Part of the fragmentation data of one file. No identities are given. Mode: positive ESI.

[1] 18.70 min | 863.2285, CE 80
ProductMz:
56.965 175.043 193.054 231.069 247.064 249.080 265.074 275.059
Abund:
1.000 0.083 0.096 0.042 0.132 0.055 0.035 0.050

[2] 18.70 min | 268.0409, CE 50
ProductMz:
56.965 81.070 91.054 93.070 105.070 116.966 120.089 141.998 158.988 180.014 188.896 198.024 223.020 227.095
Abund:
0.109 0.043 0.038 0.049 0.046 0.045 0.034 0.033 0.079 0.031 0.075 1.000 0.095 0.042

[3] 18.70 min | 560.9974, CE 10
ProductMz:
51.995 72.081 95.904 108.129 175.178 185.165 193.208 213.160 214.193 274.194 328.708 380.078 385.727 388.260 423.068 442.272 456.268 470.757 486.304 513.292 518.906 521.145 543.325 555.333 560.997
Abund:
0.018 0.044 0.018 0.030 0.025 0.141 0.028 0.178 0.025 0.021 0.047 0.023 0.028 0.021 0.023 0.045 0.093 0.027 0.063 0.030 0.027 0.027 0.044 0.019 1.000

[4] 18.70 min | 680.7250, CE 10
ProductMz:
53.040 84.079 95.965 121.068 133.872 145.060 166.142 210.794 216.146 238.248 306.070 310.918 319.776 540.187 639.891 680.724
Abund:
0.039 0.039 0.042 0.042 0.045 0.024 0.029 0.029 0.043 0.050 0.041 0.038 0.043 0.042 0.037 1.000

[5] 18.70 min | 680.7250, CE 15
ProductMz:
97.030 110.863 113.112 146.904 178.227 182.894 302.037 319.263 353.187 580.331 610.991 680.725
Abund:
0.021 0.019 0.032 0.039 0.089 0.046 0.040 0.043 0.037 0.039 0.038 1.000

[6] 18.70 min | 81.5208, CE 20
ProductMz:
56.965 70.013 79.018
Abund:
1.000 0.067 0.160

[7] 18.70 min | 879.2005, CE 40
ProductMz:
245.026 263.036 265.052 286.052 291.031 309.042
Abund:
0.045 1.000 0.139 0.034 0.977 0.149

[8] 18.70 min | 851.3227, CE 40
ProductMz:
171.069 189.080 205.074 225.116 243.127 251.096 253.111 267.096 269.106 275.123 276.064 276.126 277.052 287.117 293.070 305.128 310.132 339.112 367.107 427.128 445.138 754.814
Abund:
0.059 0.078 0.090 0.058 0.108 0.069 0.064 0.046 0.517 0.043 0.037 0.033 0.090 1.000 0.047 0.067 0.040 0.094 0.036 0.039 0.045 0.039

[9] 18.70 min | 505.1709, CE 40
ProductMz:
59.992 85.028 106.015 174.989 178.227 189.079 197.081 198.084 205.075 218.880 225.116 235.099 238.851 243.127 250.853 253.112 264.995 269.106 283.040 287.116 293.070 294.144 301.072 305.127 310.698 354.941 409.204 456.199 503.429
Abund:
0.054 0.069 0.058 0.063 0.150 0.112 0.569 0.418 0.114 0.049 0.062 0.057 0.049 0.148 0.055 0.087 0.054 0.629 0.063 1.000 0.060 0.057 0.095 0.131 0.056 0.052 0.055 0.058 0.050

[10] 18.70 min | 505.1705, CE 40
ProductMz:
174.990 187.064 189.080 197.081 198.084 205.075 206.033 225.116 243.127 244.088 245.731 251.096 253.111 257.112 259.739 269.106 287.116 288.077 305.127 336.062 339.112 347.052 366.058 422.487 425.989 431.203 496.430
Abund:
0.062 0.040 0.133 0.184 0.113 0.080 0.038 0.066 0.121 0.032 0.033 0.081 0.055 0.033 0.032 0.500 1.000 0.037 0.055 0.031 0.092 0.063 0.032 0.032 0.033 0.033 0.037

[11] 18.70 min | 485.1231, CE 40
ProductMz:
281.086 309.091
Abund:
0.046 1.000

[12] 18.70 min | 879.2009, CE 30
ProductMz:
263.037 291.031 309.042
Abund:
0.065 1.000 0.155

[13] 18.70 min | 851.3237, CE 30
ProductMz:
158.134 245.115 267.097 269.106 275.059 275.123 276.062 277.052 287.117 293.069 294.074 305.127 329.127 338.396 339.110 367.108 375.286 385.117 427.128 434.926 443.025 445.138 463.147 517.477 535.176 551.677 553.641 641.015 715.545
Abund:
0.038 0.052 0.061 0.426 0.084 0.047 0.072 0.273 1.000 0.145 0.082 0.065 0.066 0.043 0.063 0.053 0.047 0.098 0.226 0.039 0.032 0.646 0.047 0.041 0.045 0.040 0.045 0.048 0.032

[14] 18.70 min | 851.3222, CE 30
ProductMz:
55.045 76.068 82.067 123.947 181.185 181.888 202.813 269.106 277.052 287.117 295.033 305.128 310.133 339.112 357.121 363.231 367.106 368.816 385.117 427.126 445.138 463.148 473.389 479.230 586.326 654.175
Abund:
0.033 0.056 0.031 0.058 0.069 0.068 0.051 0.418 0.082 1.000 0.062 0.106 0.058 0.061 0.065 0.062 0.110 0.035 0.101 0.349 0.804 0.102 0.040 0.062 0.072 0.064

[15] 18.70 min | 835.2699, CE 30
ProductMz:
235.100 261.080 279.090 297.101 347.080 357.101 377.090 483.205
Abund:
0.038 0.149 0.465 0.169 0.068 0.044 0.076 1.000

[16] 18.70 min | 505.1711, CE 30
ProductMz:
85.028 87.114 185.803 197.081 198.084 215.061 269.107 272.213 279.828 283.040 287.116 293.138 294.142 294.234 301.073 305.127 306.084 339.111 357.121 385.117 403.035 427.127 445.138
Abund:
0.060 0.041 0.032 0.489 0.398 0.033 0.403 0.046 0.059 0.063 1.000 0.091 0.126 0.058 0.085 0.107 0.061 0.061 0.084 0.094 0.056 0.127 0.328

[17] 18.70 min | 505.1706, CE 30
ProductMz:
92.114 117.996 127.139 153.975 173.219 174.990 197.081 198.084 217.885 269.106 287.116 288.077 294.142 305.127 323.115 329.128 339.111 341.127 347.053 347.113 357.121 367.107 378.257 385.116 402.109 427.127 445.138 463.151
Abund:
0.034 0.030 0.032 0.034 0.031 0.059 0.115 0.097 0.035 0.369 1.000 0.074 0.078 0.103 0.039 0.062 0.062 0.035 0.061 0.034 0.061 0.063 0.033 0.056 0.051 0.124 0.261 0.042

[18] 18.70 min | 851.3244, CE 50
ProductMz:
56.965 76.950 104.869 144.981 157.017 171.070 175.028 187.064 189.080 193.039 205.075 207.090 221.989 223.085 225.116 243.127 243.253 249.057 251.095 253.111 269.106 271.121 275.060 275.246 277.052 287.116 293.070 305.126 335.932 375.716 377.423 392.200 555.197 571.173 629.390 848.615
Abund:
0.099 0.058 0.049 0.063 0.082 0.291 0.233 0.232 0.661 0.061 0.514 0.191 0.056 0.097 0.294 0.369 0.068 0.176 0.081 0.250 0.867 0.079 0.072 0.059 0.149 1.000 0.063 0.078 0.065 0.077 0.052 0.065 0.065 0.061 0.064 0.053

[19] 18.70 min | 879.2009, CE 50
ProductMz:
191.016 201.036 245.026 263.036 265.053 291.031
Abund:
0.111 0.036 0.042 1.000 0.037 0.131

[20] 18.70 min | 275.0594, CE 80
ProductMz:
56.965 217.054
Abund:
1.000 0.031

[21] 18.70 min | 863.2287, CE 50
ProductMz:
56.965 175.043 193.054 247.064 249.080 275.059 293.070 316.086 317.070
Abund:
0.086 0.245 0.312 0.061 0.122 1.000 0.878 0.032 0.032

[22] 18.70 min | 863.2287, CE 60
ProductMz:
56.965 74.976 92.986 175.043 193.054 211.064 231.070 247.064 249.080 265.075 267.090 275.059 293.070
Abund:
0.720 0.050 0.063 0.758 1.000 0.068 0.079 0.290 0.328 0.078 0.062 0.905 0.751

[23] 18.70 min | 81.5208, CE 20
ProductMz:
56.965 70.013 79.018 79.054
Abund:
1.000 0.037 0.128 0.041

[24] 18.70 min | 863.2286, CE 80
ProductMz:
56.965 175.043 193.054 231.070 247.064 249.080 265.075 275.059
Abund:
1.000 0.083 0.116 0.037 0.159 0.047 0.038 0.057

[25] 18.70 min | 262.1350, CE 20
ProductMz:
262.135
Abund:
1.000

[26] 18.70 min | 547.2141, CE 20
ProductMz:
61.040 185.081 197.081 293.139 371.081 371.183 389.089
Abund:
0.066 0.154 0.571 1.000 0.308 0.050 0.287

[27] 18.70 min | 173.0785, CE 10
ProductMz:
173.079 173.132
Abund:
1.000 0.006

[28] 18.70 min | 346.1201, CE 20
ProductMz:
328.109 346.120
Abund:
0.021 1.000

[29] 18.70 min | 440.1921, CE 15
ProductMz:
264.160 440.192
Abund:
1.000 0.037

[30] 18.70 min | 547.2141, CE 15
ProductMz:
61.040 185.081 197.081 293.139 311.149 371.060 371.080 371.183 389.089
Abund:
0.042 0.136 0.250 1.000 0.031 0.055 0.053 0.033 0.116

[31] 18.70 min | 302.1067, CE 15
ProductMz:
235.101 261.080 279.091 297.101 302.105
Abund:
0.124 0.204 1.000 0.349 0.041

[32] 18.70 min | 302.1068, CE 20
ProductMz:
215.075 217.090 233.085 235.101 251.096 253.111 261.080 279.091 297.101 302.106
Abund:
0.031 0.056 0.206 0.455 0.053 0.098 0.197 1.000 0.364 0.037

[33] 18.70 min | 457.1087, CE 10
ProductMz:
281.076 341.050 411.056 429.066 437.103 457.108
Abund:
0.827 0.048 0.073 0.125 0.057 1.000

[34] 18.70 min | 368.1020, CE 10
ProductMz:
368.102 368.207
Abund:
1.000 0.043

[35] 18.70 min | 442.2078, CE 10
ProductMz:
177.128 205.122 223.133 224.136 266.079 266.176 267.097 285.060 285.108 303.071 326.075 327.071 335.150 336.152 339.071 363.144 364.148 381.155 396.082 397.077 401.091 407.137 419.101 424.076 425.072 442.207
Abund:
0.546 0.102 0.747 0.046 0.023 0.097 0.490 0.046 0.044 0.084 0.156 0.414 0.104 0.136 0.041 0.144 0.124 0.149 0.175 0.349 0.230 0.197 0.058 0.028 0.156 1.000

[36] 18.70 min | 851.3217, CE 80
ProductMz:
56.965 84.960 97.967 115.007 115.978 116.986 123.011 133.017 139.007 141.022 157.017 157.053 159.033 169.054 171.069 175.028 175.064 187.064 189.080 205.075 207.090 223.085 225.116 243.126
Abund:
1.000 0.040 0.042 0.094 0.036 0.037 0.033 0.087 0.041 0.051 0.127 0.042 0.042 0.060 0.159 0.161 0.121 0.204 0.410 0.274 0.112 0.036 0.051 0.060

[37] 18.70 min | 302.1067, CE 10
ProductMz:
261.080 279.091 297.101 302.106
Abund:
0.169 1.000 0.464 0.066

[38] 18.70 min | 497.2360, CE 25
ProductMz:
154.122 279.090 285.184 303.090 321.064 321.167 377.091 378.094 497.236
Abund:
0.006 0.010 0.007 0.014 0.005 0.012 0.047 0.005 1.000

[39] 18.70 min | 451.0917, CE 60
ProductMz:
56.965 74.975 85.028 92.986 175.043 193.054 211.064 216.070 247.064 249.080 265.075 267.090 275.059 293.069 316.086
Abund:
1.000 0.038 0.039 0.046 0.035 0.627 0.351 0.050 0.078 0.106 0.266 0.150 0.047 0.402 0.044

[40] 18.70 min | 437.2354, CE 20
ProductMz:
144.065 224.128 225.131 261.111 261.132 281.121 349.212 350.216 388.194 406.206 437.236
Abund:
0.015 0.012 0.022 0.013 0.007 0.010 0.015 0.103 0.026 0.086 1.000

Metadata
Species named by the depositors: Homo sapiens
Data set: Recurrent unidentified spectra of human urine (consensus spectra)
